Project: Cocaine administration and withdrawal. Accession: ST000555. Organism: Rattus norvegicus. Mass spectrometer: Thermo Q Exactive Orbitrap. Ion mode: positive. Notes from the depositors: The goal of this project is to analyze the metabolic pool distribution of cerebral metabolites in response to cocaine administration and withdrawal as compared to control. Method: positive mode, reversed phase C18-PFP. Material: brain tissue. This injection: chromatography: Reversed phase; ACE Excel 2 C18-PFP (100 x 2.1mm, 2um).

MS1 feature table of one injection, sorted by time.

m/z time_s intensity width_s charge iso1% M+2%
835.5 39 6.0e4 3 1 56 -
543.6 39 6.0e4 2 - - -
831.1 39 5.9e4 2 - - -
955.2 39 5.8e4 4 1 89 -
913.8 39 5.7e4 3 - - -
942.7 39 5.7e4 3 1 91 -
820.9 39 5.6e4 2 - - -
781.5 39 5.6e4 3 - - -
886.8 39 5.5e4 4 - - -
218.2 39 5.5e4 2 - - -
731.8 39 5.4e4 4 - - -
825.6 39 5.4e4 4 - - -
937.0 39 5.4e4 1 - - -
920.3 39 5.4e4 3 - - -
959.7 39 5.3e4 4 - - -
622.8 39 5.2e4 2 - - -
784.1 39 5.2e4 4 - - -
743.9 39 5.1e4 2 1 69 -
938.6 39 5.0e4 3 - - -
903.2 39 4.9e4 3 1 73 -
822.0 39 4.9e4 2 - - -
875.4 39 4.8e4 3 - - -
891.6 39 4.8e4 2 - - -
739.8 39 4.8e4 3 1 65 -
787.0 39 4.7e4 3 - - -
820.1 39 4.7e4 4 - - -
864.2 39 4.7e4 3 - - -
885.8 39 4.6e4 4 - - -
895.1 39 4.6e4 3 1 90 -
718.5 39 4.6e4 3 - - -
968.5 39 4.6e4 4 - - -
624.8 39 4.5e4 2 - - -
932.3 39 4.5e4 4 - - -
774.1 39 4.5e4 4 - - -
793.6 39 4.4e4 3 1 74 -
962.1 39 4.3e4 3 - - -
663.9 39 4.3e4 4 - - -
941.8 39 4.3e4 3 - - -
724.8 39 4.2e4 3 - - -
769.1 39 4.2e4 2 - - -
983.9 39 4.2e4 4 - - -
605.6 39 4.1e4 3 - - -
812.9 39 4.0e4 4 - - -
931.3 39 4.0e4 4 - - -
651.5 39 3.9e4 1 - - -
923.7 39 3.9e4 3 - - -
705.6 39 3.8e4 3 - - -
908.2 39 3.6e4 3 - - -
674.3 39 3.6e4 2 - - -
642.0 39 3.6e4 4 - - -
762.3 39 3.5e4 3 - - -
522.8 39 3.5e4 5 - - -
922.1 39 3.5e4 2 - - -
643.5 39 3.4e4 4 - - -
844.5 39 3.3e4 5 - - -
797.4 39 3.3e4 5 - - -
378.8 39 3.1e4 4 - - -
833.5 39 3.1e4 6 - - -
762.7 39 3.0e4 3 - - -
533.9 39 3.0e4 4 - - -
699.7 39 3.0e4 3 - - -
479.9 39 2.8e4 5 - - -
627.3 39 2.6e4 4 - - -
752.1 39 2.5e4 3 - - -
94.0 39 1.0e5 1 - - -
283.0 39 9.8e4 2 - - -
465.8 39 9.5e4 1 - - -
854.1 39 8.9e4 2 - - -
864.0 39 8.9e4 4 - - -
989.8 39 8.4e4 2 - - -
915.9 39 8.2e4 3 1 64 -
231.0 39 8.1e4 1 - - -
971.1 39 7.9e4 2 - - -
843.1 39 7.2e4 3 - - -
866.4 39 6.8e4 4 - - -
912.2 39 6.3e4 4 1 59 -
735.8 39 6.2e4 3 - - -
238.1 39 6.2e4 2 - - -
664.8 39 6.1e4 4 - - -
924.7 39 6.1e4 4 - - -
874.0 39 5.4e4 3 - - -
824.5 39 5.4e4 4 - - -
780.5 39 5.4e4 3 - - -
590.5 39 5.4e4 3 - - -
904.5 39 5.3e4 3 - - -
947.3 39 5.2e4 4 1 78 -
806.9 39 5.2e4 2 - - -
969.0 39 5.2e4 3 - - -
967.1 39 5.2e4 3 - - -
709.4 39 5.2e4 2 - - -
813.6 39 5.1e4 3 - - -
929.7 39 5.0e4 5 - - -
738.9 39 5.0e4 2 - - -
951.9 39 4.9e4 3 - - -
497.6 39 4.9e4 2 - - -
830.4 39 4.8e4 3 - - -
834.5 39 4.8e4 4 - - -
532.8 39 4.8e4 2 - - -
581.8 39 4.7e4 2 1 58 -
687.1 39 4.7e4 2 - - -
726.8 39 4.7e4 3 - - -
548.7 39 4.7e4 4 - - -
570.7 39 4.6e4 3 - - -
729.2 39 4.5e4 3 - - -
887.3 39 4.3e4 3 - - -
668.0 39 4.3e4 4 1 42 -
702.6 39 4.2e4 3 - - -
792.2 39 4.2e4 3 - - -
672.7 39 4.1e4 5 - - -
565.8 39 4.1e4 6 - - -
941.3 39 4.0e4 4 - - -
946.6 39 4.0e4 2 - - -
861.4 39 4.0e4 3 - - -
881.5 39 3.9e4 4 - - -
725.7 39 3.8e4 2 - - -
575.0 39 3.8e4 3 - - -
851.0 39 3.7e4 5 - - -
880.5 39 3.6e4 3 - - -
639.8 39 3.4e4 4 - - -
433.6 39 3.4e4 2 - - -
487.8 39 3.3e4 5 - - -
819.1 39 3.1e4 3 - - -
482.9 39 3.0e4 1 - - -
274.0 39 2.9e4 1 - - -
841.1 39 2.6e4 2 - - -
449.6 39 1.1e5 2 - - -
523.7 39 1.0e5 1 - - -
454.8 39 9.4e4 2 - - -
539.6 39 8.9e4 2 - - -
271.8 39 7.7e4 2 - - -
747.6 39 7.1e4 3 - - -
606.7 39 7.0e4 1 - - -
340.9 39 6.9e4 1 - - -
987.5 39 6.4e4 3 - - -
963.4 39 6.1e4 3 - - -
872.9 39 5.6e4 3 - - -
840.5 39 5.4e4 3 - - -
648.8 39 5.3e4 4 - - -
108.0 39 5.2e4 2 - - -
481.9 39 5.1e4 1 - - -
659.1 39 5.1e4 1 - - -
876.0 39 5.0e4 1 1 83 -
969.5 39 5.0e4 3 1 88 -
907.6 39 5.0e4 3 1 83 -
982.0 39 4.9e4 3 1 70 -
992.7 39 4.9e4 4 1 79 -
865.5 39 4.7e4 1 - - -
832.9 39 4.5e4 4 - - -
951.2 39 4.5e4 3 - - -
901.9 39 4.4e4 3 - - -
802.8 39 4.1e4 3 - - -
568.9 39 4.1e4 4 - - -
870.3 39 4.0e4 3 - - -
491.6 39 4.0e4 2 - - -
549.8 39 3.9e4 4 - - -
838.3 39 3.9e4 3 - - -
431.1 39 3.8e4 2 - - -
604.6 39 3.8e4 4 - - -
842.2 39 3.6e4 3 - - -
755.3 39 3.4e4 4 - - -
340.0 39 3.4e4 2 - - -
555.8 39 3.3e4 4 - - -
691.8 39 3.3e4 5 - - -
815.7 40 5.7e4 2 - - -
789.9 40 5.5e4 2 - - -
869.7 40 5.1e4 5 - - -
805.9 40 4.8e4 2 - - -
683.4 40 4.7e4 5 - - -
927.6 40 4.4e4 5 - - -
413.0 40 3.8e4 2 - - -
653.5 40 3.5e4 2 - - -
944.2 40 2.9e4 1 - - -
352.9 40 2.8e4 1 - - -
130.3 40 8.2e4 5 - - -
362.0 40 6.2e4 2 - - -
270.0 40 9.7e4 1 - - -
330.9 40 9.2e4 2 - - -
272.9 40 8.7e4 2 - - -
362.7 40 6.7e4 2 1 28 -
291.2 40 5.2e4 1 - - -
313.0 40 4.4e4 3 - - -
288.9 40 3.8e4 2 - - -
276.2 40 3.6e4 4 - - -
207.2 41 1.1e5 2 - - -
306.9 41 1.0e5 2 - - -
333.2 41 6.4e4 3 - - -
306.0 41 5.1e4 3 - - -
112.3 41 3.2e4 1 - - -
299.2 41 2.9e4 2 - - -
174.2 41 8.2e4 2 - - -
180.2 41 5.3e4 5 - - -
349.0 41 9.0e4 2 - - -
225.8 41 4.4e4 1 1 27 -
366.3 41 2.7e4 2 - - -
374.9 42 1.1e5 3 - - -
356.2 42 1.1e5 2 - - -
332.0 42 1.1e5 2 - - -
374.1 42 7.4e4 3 - - -
220.0 42 6.4e4 3 - - -
378.1 42 6.2e4 3 - - -
